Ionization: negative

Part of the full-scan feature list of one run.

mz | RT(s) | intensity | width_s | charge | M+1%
464.091 | 316 | 1.4e3 | 4 | - | -
478.091 | 316 | 7.8e2 | 4 | - | -
480.088 | 316 | 1.5e2 | 4 | - | -
759.222 | 316 | 6.5e1 | 5 | - | -
746.244 | 316 | 5.4e1 | 5 | - | -
951.320 | 319 | 5.8e2 | 4 | - | -
713.230 | 319 | 2.5e2 | 4 | - | -
802.266 | 319 | 9.0e1 | 6 | - | -
498.164 | 321 | 8.3e2 | 4 | - | -
699.267 | 322 | 2.8e2 | 6 | - | -
895.337 | 322 | 5.7e1 | 7 | - | -
713.247 | 323 | 4.2e2 | 7 | 1 | 44
923.302 | 324 | 7.0e2 | 7 | 1 | 51
591.171 | 324 | 6.6e1 | 3 | - | -
979.222 | 324 | 3.9e1 | 8 | 1 | 59
487.162 | 325 | 1.1e3 | 4 | 1 | 29
725.212 | 326 | 1.2e3 | 4 | - | -
533.169 | 326 | 2.5e2 | 4 | - | -
781.133 | 326 | 1.1e2 | 3 | - | -
159.897 | 326 | 3.8e1 | 9 | - | -
789.227 | 328 | 7.5e1 | 4 | - | -
161.894 | 330 | 3.8e1 | 44 | - | -
159.894 | 331 | 4.5e1 | 93 | - | -
997.336 | 332 | 9.4e1 | 7 | 1 | 62
951.320 | 333 | 3.7e2 | 6 | 1 | 54
713.235 | 333 | 2.0e2 | 5 | - | -
1007.236 | 333 | 6.0e1 | 5 | - | -
1009.243 | 333 | 3.8e1 | 7 | - | -
1005.225 | 333 | 3.6e1 | 8 | - | -
162.894 | 335 | 7.1e1 | 223 | - | -
487.163 | 336 | 4.1e2 | 5 | - | -
752.305 | 336 | 6.6e1 | 8 | - | -
775.249 | 337 | 5.6e2 | 6 | 1 | 24
831.171 | 337 | 7.1e1 | 4 | - | -
551.181 | 338 | 2.3e2 | 7 | 1 | 17
869.223 | 338 | 7.1e1 | 5 | - | -
389.127 | 338 | 6.7e1 | 5 | - | -
164.895 | 338 | 3.8e1 | 79 | - | -
833.162 | 338 | 3.7e1 | 5 | - | -
160.891 | 341 | 4.2e1 | 15 | - | -
